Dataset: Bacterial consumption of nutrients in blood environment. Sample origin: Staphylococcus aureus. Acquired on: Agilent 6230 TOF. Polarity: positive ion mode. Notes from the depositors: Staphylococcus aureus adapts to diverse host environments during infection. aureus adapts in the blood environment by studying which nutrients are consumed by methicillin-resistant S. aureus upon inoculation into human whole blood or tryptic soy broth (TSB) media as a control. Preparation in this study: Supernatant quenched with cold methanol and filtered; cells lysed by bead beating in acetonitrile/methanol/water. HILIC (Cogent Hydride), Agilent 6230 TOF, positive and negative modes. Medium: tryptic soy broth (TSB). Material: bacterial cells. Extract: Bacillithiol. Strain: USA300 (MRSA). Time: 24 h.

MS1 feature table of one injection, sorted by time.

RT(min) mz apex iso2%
11.74 386.292 1.1e4 -
11.74 238.135 9.9e3 -
11.76 292.205 4.8e4 -
11.76 266.168 3.1e4 -
11.76 304.130 2.3e4 -
11.76 283.149 1.4e4 -
11.76 222.162 1.3e4 -
11.76 322.194 1.2e4 -
11.76 178.129 1.1e4 -
11.76 436.221 8.9e3 -
11.76 205.134 8.0e3 -
11.76 751.349 6.8e3 -
11.76 824.322 6.5e3 -
11.76 399.234 6.3e3 -
11.76 207.139 6.3e3 -
11.78 135.105 3.2e4 -
11.78 177.065 3.2e4 -
11.78 287.176 3.1e4 -
11.78 437.150 2.4e4 -
11.78 213.125 2.2e4 -
11.78 171.057 8.3e3 -
11.78 697.227 7.5e3 -
11.78 495.108 6.9e3 -
11.79 250.183 2.7e4 -
11.79 223.161 2.7e4 -
11.79 385.306 1.6e4 -
11.79 251.190 1.5e4 -
11.79 465.263 6.7e3 -
11.79 909.417 6.7e3 -
11.81 279.209 1.7e4 -
11.81 301.191 1.7e4 -
11.81 323.181 1.1e4 -
11.81 448.259 1.0e4 -
11.81 1001.372 6.4e3 -
11.83 765.418 1.5e4 -
11.83 303.172 1.0e4 -
11.83 130.585 9.2e3 -
11.83 743.433 8.1e3 -
11.83 286.183 7.1e3 -
11.83 226.125 7.0e3 -
